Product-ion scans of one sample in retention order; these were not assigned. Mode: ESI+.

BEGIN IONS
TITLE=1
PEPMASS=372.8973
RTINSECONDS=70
58.8936 43
161.0008 49
199.0700 38
213.1249 44
216.1028 34
217.0951 49
227.1013 62
233.1173 48
261.0115 68
294.9701 54
299.1902 57
306.9636 64
319.9640 64
321.8595 44
337.8976 48
339.0283 63
343.2161 44
348.8806 61
352.8895 50
352.9194 37
354.8864 100
372.9007 61
END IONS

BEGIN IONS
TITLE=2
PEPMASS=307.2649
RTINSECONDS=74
103.8524 53
110.0700 45
134.9424 38
182.8816 42
197.8960 43
198.9308 51
200.8838 36
216.9398 41
225.9549 33
227.8801 41
239.9355 36
244.9338 37
245.8955 33
245.9089 39
245.9172 100
247.8873 50
263.9003 78
264.9110 38
265.9025 49
269.9296 55
277.9784 57
287.9112 35
END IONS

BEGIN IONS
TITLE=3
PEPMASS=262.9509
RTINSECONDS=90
99.0072 46
102.9503 45
110.0711 47
116.0695 46
134.9400 91
146.0583 44
167.0683 53
174.9908 57
177.9155 44
198.9232 52
200.9264 45
206.9106 40
212.9536 53
216.9454 100
218.8922 42
218.9606 54
220.9569 44
230.9269 67
234.9501 92
242.9455 47
244.9342 89
244.9546 54
END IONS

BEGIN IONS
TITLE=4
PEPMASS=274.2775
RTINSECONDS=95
47.0481 61
72.0221 53
128.9342 38
131.0005 100
151.0862 44
152.9583 46
154.9612 37
186.1234 46
194.9022 52
198.9366 56
199.9999 68
206.9964 34
212.8955 44
212.9201 43
213.8920 60
216.9371 51
224.8946 56
228.9423 46
230.9293 45
234.9541 31
234.9794 37
252.9627 59
END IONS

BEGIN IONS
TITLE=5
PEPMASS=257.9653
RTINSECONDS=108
60.0640 40
121.0636 36
129.1062 52
137.9606 49
142.9909 35
155.9187 44
159.0311 44
180.9531 39
183.9162 40
186.9170 35
189.0823 43
194.9124 34
204.0116 43
204.0315 100
216.9314 38
216.9519 38
220.9426 39
234.9342 35
234.9586 33
236.9476 40
238.9356 33
252.9571 45
END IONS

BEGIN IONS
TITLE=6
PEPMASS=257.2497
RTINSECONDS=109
84.9609 43
97.9731 66
112.0825 35
130.9546 38
133.9118 43
133.9763 34
134.9426 36
149.9105 42
158.9308 42
160.9052 46
179.0479 47
182.9088 34
183.9189 37
198.9202 64
200.9240 38
203.9378 34
216.9303 45
223.1001 37
234.9318 50
234.9580 41
236.9454 100
254.9508 95
END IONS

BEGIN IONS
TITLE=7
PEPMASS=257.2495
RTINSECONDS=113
117.0898 53
124.9392 54
128.9504 46
134.9473 36
158.9259 48
162.0325 52
168.9223 43
179.9860 51
186.1348 44
188.0201 33
197.9999 47
198.9133 39
200.9138 78
201.9189 52
212.9222 100
213.9363 43
216.9304 49
220.9394 47
232.9479 44
234.9351 38
236.9551 92
254.9044 48
END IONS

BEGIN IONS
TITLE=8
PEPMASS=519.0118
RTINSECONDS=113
203.1037 33
215.1482 58
368.1580 41
372.3525 40
384.9695 34
386.0590 36
387.8627 37
395.4833 38
397.8363 39
405.0412 30
414.3083 34
417.9030 30
424.4749 100
425.4712 56
425.8405 42
431.1847 39
444.1794 30
453.8386 40
465.1242 57
497.5193 35
499.0155 34
500.6118 31
END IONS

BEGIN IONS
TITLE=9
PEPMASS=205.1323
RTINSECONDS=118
101.9519 40
104.9600 32
116.9304 39
118.9565 37
120.9562 30
122.9704 19
129.9549 36
138.9695 34
138.9926 59
139.9768 34
140.1769 42
143.9962 38
146.9709 27
153.9529 42
156.9709 69
162.0044 29
166.9605 26
170.9600 31
174.9831 100
176.9619 47
184.7964 5
END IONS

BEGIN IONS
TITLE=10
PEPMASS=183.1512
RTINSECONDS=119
88.9536 74
97.9611 85
97.9906 41
102.9685 48
104.9576 67
106.9626 42
115.9667 100
120.9554 48
121.0262 41
122.9461 42
124.9710 96
125.9704 43
133.9797 96
134.9398 40
134.9886 58
136.9949 55
142.9776 57
152.9574 39
156.9701 44
163.9656 66
172.9970 46
174.9803 44
END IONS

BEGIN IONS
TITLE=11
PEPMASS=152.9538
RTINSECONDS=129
78.9056 22
100.1088 9
116.9335 56
118.9306 26
134.9412 100
135.0281 10
152.9536 19
END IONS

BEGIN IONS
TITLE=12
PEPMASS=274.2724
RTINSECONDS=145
104.9416 55
121.0284 47
130.9977 50
134.9403 93
137.9440 50
140.9066 64
148.9377 45
150.9103 33
158.9273 51
170.9625 48
180.9510 46
198.9522 48
203.9346 38
212.9159 48
213.9242 43
226.9216 44
231.9312 49
232.9322 36
234.9514 100
235.9528 43
242.9177 54
269.9132 61
END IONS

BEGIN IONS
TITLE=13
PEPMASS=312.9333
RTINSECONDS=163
101.0742 47
128.1092 53
129.0632 38
148.0733 43
158.9182 38
184.9514 40
186.1645 37
196.1152 37
211.1264 37
225.9761 44
225.9970 42
232.9361 40
260.9081 41
263.9036 50
269.9201 39
276.9091 62
277.9121 41
290.8992 42
294.9212 91
295.9199 38
299.9040 41
312.9348 100
END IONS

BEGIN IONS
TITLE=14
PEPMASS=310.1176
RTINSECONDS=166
111.0889 28
135.0327 33
136.0608 100
144.9813 35
156.1348 28
175.0200 26
178.9254 28
182.0436 31
186.8979 29
198.9328 51
201.0875 26
211.1177 33
223.0856 33
233.8957 41
258.8976 47
258.9063 38
262.9048 38
266.0121 31
268.0607 27
276.9114 33
286.0751 27
294.9185 33
END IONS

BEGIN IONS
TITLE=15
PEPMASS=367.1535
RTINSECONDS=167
113.0741 54
116.1059 60
120.0827 60
124.0379 54
129.0992 61
136.0733 58
138.1309 58
156.0774 57
156.0945 56
169.1365 60
170.0579 89
182.0567 60
187.0771 56
188.9698 55
230.0801 100
236.0937 56
240.0648 56
256.1724 63
272.8982 72
288.1946 56
335.8751 57
364.9203 55
END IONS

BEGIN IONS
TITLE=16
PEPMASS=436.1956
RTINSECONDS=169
95.0305 47
101.0721 51
136.0604 100
139.0347 45
147.1131 52
148.0603 47
156.0973 46
171.1159 63
177.0861 52
201.1360 58
244.1623 47
263.9083 63
310.9139 73
317.0178 58
321.1605 46
336.8600 60
350.8747 48
356.3578 55
357.3572 56
370.1212 49
380.8400 47
391.3716 53
END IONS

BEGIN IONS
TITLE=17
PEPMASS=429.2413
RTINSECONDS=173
136.0327 25
138.0514 27
197.1327 28
207.1223 29
211.0018 32
213.1636 25
216.1144 27
229.1561 100
230.1556 35
235.0892 23
246.1335 31
267.0907 22
284.1268 23
298.1863 22
343.7025 27
363.9065 23
364.9182 30
375.1931 29
378.1114 30
394.3873 26
418.2272 24
418.7032 30
END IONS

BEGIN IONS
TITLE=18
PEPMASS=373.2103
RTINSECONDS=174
52.0201 33
102.0402 38
120.0807 100
130.0537 34
148.0628 36
153.0018 34
209.1225 41
220.1212 40
230.9331 41
233.0902 38
239.1260 34
249.0443 52
258.0670 43
267.1332 39
291.1433 36
294.1511 34
313.9376 40
316.0591 34
323.3745 40
338.2124 34
346.9221 39
357.1470 43
END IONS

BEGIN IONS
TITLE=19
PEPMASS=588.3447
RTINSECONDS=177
147.0793 36
173.1382 28
187.1044 33
203.0777 28
213.1539 33
215.1331 40
219.1248 30
240.1348 46
240.1940 28
258.1484 100
272.1660 27
299.2074 28
337.1522 32
339.9775 36
343.2363 30
366.1677 28
372.2250 33
409.7372 36
463.7300 31
476.7726 32
484.8496 28
522.0856 29
END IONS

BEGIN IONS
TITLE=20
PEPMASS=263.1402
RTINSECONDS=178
116.0009 30
116.0694 31
120.0778 31
121.0874 33
129.1047 38
134.9399 27
138.9947 27
143.9973 27
164.0561 34
176.9246 28
178.1330 31
184.0777 30
184.9314 29
194.0174 30
200.9263 29
210.9728 27
221.1254 36
224.9363 38
234.9482 100
237.9461 33
244.9349 29
250.9352 38
END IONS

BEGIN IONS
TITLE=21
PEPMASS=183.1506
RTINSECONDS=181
88.9569 46
97.9571 63
97.9866 36
104.9558 100
106.9642 63
110.9753 37
115.9702 53
116.9346 52
120.9526 55
124.9721 60
133.9763 46
134.9816 52
136.9436 48
136.9793 57
140.9596 91
142.9814 72
152.9549 54
156.9632 38
163.0260 52
164.9873 39
172.9629 50
174.9857 43
END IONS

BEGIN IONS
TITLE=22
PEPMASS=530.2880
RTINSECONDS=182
48.9565 6
133.0628 8
140.0718 6
141.0983 10
169.0589 6
169.0943 11
185.1588 9
186.0502 6
203.1010 20
229.1536 100
230.1553 19
231.0975 36
232.0977 11
242.1464 7
243.2681 6
300.1916 8
301.1889 8
302.1344 10
333.1977 6
380.1331 6
434.6765 6
458.8772 6
END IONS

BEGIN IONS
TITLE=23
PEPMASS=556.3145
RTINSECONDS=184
120.0849 28
153.0950 31
159.1110 27
169.1028 36
187.1096 26
200.1292 27
211.1433 26
212.1387 28
213.0899 27
214.1139 49
218.1071 28
230.1110 100
235.1471 30
388.2180 35
404.0998 30
413.0813 29
424.4735 27
436.8268 31
455.2582 28
467.2055 29
505.7321 36
538.8279 32
END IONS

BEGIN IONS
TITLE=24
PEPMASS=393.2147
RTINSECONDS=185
57.9434 79
97.8567 71
120.0825 67
128.1021 69
129.0652 68
129.0991 71
130.0464 76
150.0294 69
156.0788 71
186.1152 77
215.1417 100
243.1122 79
247.1142 73
252.0859 99
253.1284 85
281.1123 76
283.0983 75
287.3003 69
316.9114 81
318.0028 68
323.1308 71
346.8734 99
END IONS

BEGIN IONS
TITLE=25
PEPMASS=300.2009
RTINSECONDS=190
95.0848 33
126.0686 40
143.1191 39
152.0510 39
155.1198 44
155.1792 37
159.0898 56
173.1042 33
176.8982 36
223.1190 49
233.0991 38
241.0056 34
241.1302 100
244.0597 38
249.1163 48
251.0128 40
252.7616 55
258.1567 67
263.0462 35
269.9131 34
272.1326 40
275.2690 33
END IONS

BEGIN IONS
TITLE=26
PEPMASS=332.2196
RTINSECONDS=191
110.0678 21
112.0865 19
120.0828 49
129.1036 21
132.1108 20
136.0768 22
141.0694 19
144.1249 20
150.0538 22
173.1290 100
179.0447 21
206.9735 23
214.0811 23
217.0949 25
241.1414 21
253.1095 22
255.1451 20
259.1125 24
287.7118 25
290.1731 21
297.1294 23
313.8667 26
END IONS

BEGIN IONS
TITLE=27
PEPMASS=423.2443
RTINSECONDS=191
102.0552 63
122.0852 75
129.1032 65
170.0949 73
181.0490 64
183.0779 81
187.1435 76
203.1212 60
233.0140 63
236.0997 60
236.2892 61
273.1610 60
291.1158 64
302.1180 60
335.2264 64
351.7021 70
354.8835 66
370.1708 70
381.1923 100
391.1746 66
405.7649 67
417.6701 63
END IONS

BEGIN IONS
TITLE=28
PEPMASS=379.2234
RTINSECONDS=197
116.0708 89
120.0839 70
123.0830 61
132.0996 90
154.1751 57
171.0511 59
189.1041 53
205.1636 58
212.1101 67
293.7283 62
300.9028 64
304.6717 55
324.3231 56
331.2025 53
338.0698 58
349.1411 68
356.9178 61
358.8824 53
359.1646 55
366.6516 67
371.1249 74
377.2146 100
END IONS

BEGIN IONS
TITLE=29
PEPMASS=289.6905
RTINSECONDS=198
110.0699 27
113.9579 28
130.0615 64
132.0973 51
136.0746 26
137.0671 47
141.0094 26
157.0731 26
177.8759 27
180.0738 40
197.1414 29
200.9436 29
215.1071 29
219.1162 30
226.0913 34
228.2289 43
228.8915 60
235.1164 100
235.1503 27
243.0791 28
257.0775 32
272.0154 28
END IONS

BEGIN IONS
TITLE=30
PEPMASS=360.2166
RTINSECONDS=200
102.0945 68
116.0588 50
130.0479 59
142.0244 57
143.1195 55
147.0456 54
152.9993 52
190.7870 59
199.0757 58
201.1250 99
209.9775 49
223.0968 50
245.9184 71
254.9960 54
266.9446 55
267.8521 51
282.1524 58
288.0226 58
294.9737 59
314.0467 58
320.9060 100
343.6769 65
END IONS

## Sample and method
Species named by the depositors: Bryozoan and Tunicates
Mass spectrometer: maXis
Study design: Extracts of bryozoan and tunicate invertebrates from a reef were profiled by UPLC-MS/MS for molecular networking.
Preparation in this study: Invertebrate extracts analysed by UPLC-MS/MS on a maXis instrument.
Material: invertebrate extract (bryozoan or tunicate)
Method: UPLC-MS/MS, maXis
Project: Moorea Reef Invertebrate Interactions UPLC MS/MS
